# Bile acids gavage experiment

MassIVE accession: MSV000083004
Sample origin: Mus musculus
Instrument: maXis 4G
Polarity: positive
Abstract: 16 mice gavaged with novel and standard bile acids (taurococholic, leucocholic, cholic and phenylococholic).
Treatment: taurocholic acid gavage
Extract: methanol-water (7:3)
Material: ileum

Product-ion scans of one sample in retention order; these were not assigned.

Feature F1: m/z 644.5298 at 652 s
M/Z,Relative intensity
142.945,62
164.922,999
181.085,68
232.908,264
237.110,83
245.036,61
261.121,77
293.173,62
349.230,93
375.233,60

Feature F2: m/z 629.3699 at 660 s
M/Z,Relative intensity
121.103,62
135.004,69
162.998,48
381.149,48
429.320,51
558.479,224
559.427,69
559.483,76
627.525,56
629.371,999

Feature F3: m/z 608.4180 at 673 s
M/Z,Relative intensity
78.983,44
123.051,68
124.089,49
135.005,121
137.064,51
191.069,69
200.950,160
237.115,49
251.130,48
608.420,999

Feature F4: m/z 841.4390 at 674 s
M/Z,Relative intensity
90.980,169
137.044,66
158.966,934
216.922,83
226.950,999
252.150,71
295.080,85
362.914,115
637.466,85
839.395,82

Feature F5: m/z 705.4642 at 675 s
M/Z,Relative intensity
158.967,80
195.099,85
196.072,74
226.950,97
301.210,116
335.260,112
607.373,77
637.477,999
638.480,611
639.482,102

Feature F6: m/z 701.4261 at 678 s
M/Z,Relative intensity
226.955,160
325.149,68
337.160,55
363.187,62
391.238,57
637.480,227
645.368,999
646.371,292
647.367,140
699.624,69

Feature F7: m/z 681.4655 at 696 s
M/Z,Relative intensity
135.008,67
201.012,41
217.089,39
251.091,37
270.980,70
295.145,66
352.187,45
613.476,999
614.480,341
615.481,89

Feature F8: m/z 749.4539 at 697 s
M/Z,Relative intensity
191.075,81
209.076,91
216.922,76
237.102,75
270.972,111
613.414,86
613.477,999
614.478,591
709.377,378
711.376,196

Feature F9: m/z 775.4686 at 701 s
M/Z,Relative intensity
158.965,122
160.035,74
165.052,68
204.114,61
211.091,78
251.121,72
504.220,61
639.492,999
640.487,366
641.497,146

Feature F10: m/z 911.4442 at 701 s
M/Z,Relative intensity
149.139,31
158.963,157
162.051,42
187.075,32
223.101,37
226.951,999
227.961,49
294.938,180
412.050,31
639.507,31

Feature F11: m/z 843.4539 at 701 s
M/Z,Relative intensity
90.985,191
137.060,76
158.966,714
190.062,54
205.147,56
226.951,999
227.955,57
253.098,64
391.960,55
451.197,58

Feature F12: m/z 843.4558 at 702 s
M/Z,Relative intensity
90.982,167
158.965,999
197.079,50
225.071,43
226.952,755
227.953,57
231.054,37
367.167,65
601.480,35
841.615,48

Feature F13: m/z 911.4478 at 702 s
M/Z,Relative intensity
125.051,34
158.964,239
177.163,34
187.029,30
226.950,999
227.962,46
291.043,41
294.936,182
639.510,65
640.492,46

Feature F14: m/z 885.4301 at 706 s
M/Z,Relative intensity
158.963,233
205.042,56
226.950,999
270.975,117
294.944,101
368.030,63
432.371,58
452.200,56
613.465,57
813.623,56

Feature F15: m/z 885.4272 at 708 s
M/Z,Relative intensity
123.044,60
135.007,132
158.965,167
226.951,999
227.956,54
270.978,82
294.939,132
391.086,53
755.495,57
881.832,57

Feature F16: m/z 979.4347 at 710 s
M/Z,Relative intensity
158.965,109
160.969,42
226.951,999
296.003,41
329.157,65
362.921,145
381.196,37
385.047,40
503.291,39
529.483,37

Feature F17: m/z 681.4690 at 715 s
M/Z,Relative intensity
121.067,183
353.191,199
495.269,495
497.271,207
551.327,711
552.332,251
607.390,809
613.485,999
614.477,417
663.450,225

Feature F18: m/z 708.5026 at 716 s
M/Z,Relative intensity
495.263,355
551.329,757
552.332,231
607.390,734
608.399,147
639.495,999
640.499,458
641.499,143
663.453,500
664.456,216

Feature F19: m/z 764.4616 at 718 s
M/Z,Relative intensity
90.981,292
101.074,358
102.097,82
103.132,72
158.966,902
184.073,170
226.950,999
295.113,71
379.271,73
560.512,146

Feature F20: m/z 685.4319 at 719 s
M/Z,Relative intensity
685.433,999

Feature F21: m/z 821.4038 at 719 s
M/Z,Relative intensity
158.082,65
158.115,99
160.036,40
162.996,39
216.917,41
431.262,52
685.434,999
686.374,39
686.435,339
687.444,231

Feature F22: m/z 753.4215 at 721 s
M/Z,Relative intensity
215.116,64
495.263,118
551.328,152
607.372,87
607.399,137
663.456,166
664.441,85
685.435,999
686.433,549
687.439,130

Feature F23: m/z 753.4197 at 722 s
M/Z,Relative intensity
192.034,42
324.147,40
335.260,46
551.339,107
607.388,146
663.445,113
685.351,84
685.432,999
686.431,338
687.445,222

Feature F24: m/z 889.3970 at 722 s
M/Z,Relative intensity
90.981,108
158.968,400
160.970,38
216.936,37
226.952,999
227.958,81
229.141,58
230.138,48
348.997,38
685.429,96

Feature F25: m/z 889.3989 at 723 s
M/Z,Relative intensity
90.981,92
152.121,57
158.966,607
159.965,70
216.919,74
226.952,999
229.146,82
231.115,63
685.428,285
687.441,57

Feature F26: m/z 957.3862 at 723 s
M/Z,Relative intensity
158.966,113
226.953,959
293.139,259
293.180,99
294.939,79
295.110,111
295.152,999
296.152,122
685.438,124
686.447,113

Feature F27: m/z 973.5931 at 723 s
M/Z,Relative intensity
237.111,134
307.151,258
309.129,222
309.161,504
311.143,999
311.185,180
312.154,178
313.128,149
313.163,151
685.432,155

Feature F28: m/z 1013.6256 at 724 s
M/Z,Relative intensity
291.156,94
347.181,94
349.164,130
349.200,276
351.176,999
352.178,168
353.177,468
355.170,136
355.204,110
686.441,92

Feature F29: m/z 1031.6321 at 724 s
M/Z,Relative intensity
123.052,120
137.061,224
365.147,199
365.193,229
366.194,122
367.170,999
368.173,299
369.152,223
369.187,922
370.192,204

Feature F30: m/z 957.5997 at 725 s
M/Z,Relative intensity
158.970,124
226.951,893
237.109,118
293.138,321
293.171,130
295.151,999
296.150,211
297.131,83
297.161,105
685.441,105

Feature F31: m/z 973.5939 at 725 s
M/Z,Relative intensity
226.953,111
307.155,361
307.193,115
309.166,310
310.174,96
311.107,138
311.146,999
312.151,216
313.161,171
685.450,100

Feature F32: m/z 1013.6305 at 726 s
M/Z,Relative intensity
347.183,96
349.158,347
349.198,184
351.176,999
352.177,147
353.159,222
353.192,328
354.193,174
355.175,128
355.203,111

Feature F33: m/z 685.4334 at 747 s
M/Z,Relative intensity
135.003,29
179.070,28
209.113,28
237.106,28
307.142,36
439.176,31
615.490,309
616.497,160
617.499,70
685.432,999

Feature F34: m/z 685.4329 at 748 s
M/Z,Relative intensity
90.984,35
123.044,30
237.118,33
293.130,27
351.172,29
369.189,27
615.490,503
616.496,250
617.497,46
685.429,999

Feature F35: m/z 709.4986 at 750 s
M/Z,Relative intensity
295.153,123
311.121,90
351.173,96
495.269,109
551.323,327
607.384,234
608.399,97
641.505,999
642.510,661
663.453,120

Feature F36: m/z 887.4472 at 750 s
M/Z,Relative intensity
122.069,53
158.965,132
226.951,999
227.959,64
270.977,55
294.908,43
294.940,130
295.113,44
505.230,92
509.193,41

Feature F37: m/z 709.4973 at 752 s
M/Z,Relative intensity
193.077,48
325.205,60
495.267,70
551.331,110
607.385,80
608.402,50
641.509,999
642.516,365
643.511,107
663.458,66

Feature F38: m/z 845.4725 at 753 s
M/Z,Relative intensity
90.981,102
158.964,774
187.030,58
202.993,57
226.950,999
251.093,57
251.123,79
253.108,89
337.190,60
379.233,59

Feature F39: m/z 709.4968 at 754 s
M/Z,Relative intensity
123.046,51
295.148,48
323.138,49
325.205,66
551.323,67
552.328,67
607.383,46
641.507,999
642.511,574
643.515,160

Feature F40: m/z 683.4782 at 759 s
M/Z,Relative intensity
211.149,92
255.114,78
295.145,76
339.282,97
407.315,82
575.497,114
615.495,999
616.496,307
617.498,109
617.551,103

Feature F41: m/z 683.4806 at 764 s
M/Z,Relative intensity
90.983,77
195.097,85
237.109,86
303.223,78
324.117,67
347.182,73
359.253,76
369.189,63
615.490,999
616.494,426

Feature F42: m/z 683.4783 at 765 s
M/Z,Relative intensity
123.044,37
237.102,44
253.137,49
265.136,42
307.146,41
337.274,49
551.322,39
615.489,999
616.494,390
617.555,53

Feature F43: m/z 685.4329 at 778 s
M/Z,Relative intensity
137.057,68
197.075,65
207.130,87
209.076,69
237.106,78
485.116,60
615.496,121
616.495,91
683.292,64
685.428,999

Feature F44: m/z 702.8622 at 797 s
M/Z,Relative intensity
90.981,32
158.966,135
184.073,129
200.953,82
216.933,25
226.951,999
294.937,40
336.922,37
362.923,192
430.912,58

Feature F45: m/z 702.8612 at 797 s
M/Z,Relative intensity
158.964,97
160.034,21
184.072,185
200.952,43
226.951,999
294.939,64
362.923,150
430.905,54
497.260,26

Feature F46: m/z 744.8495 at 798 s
M/Z,Relative intensity
158.969,113
184.074,140
200.953,994
226.954,275
270.978,103
336.923,999
404.917,275
472.901,99
540.885,78
582.885,73

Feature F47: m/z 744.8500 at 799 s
M/Z,Relative intensity
184.075,135
200.954,999
226.949,337
268.927,99
270.975,70
283.117,58
333.891,80
336.925,696
404.912,151
472.899,131
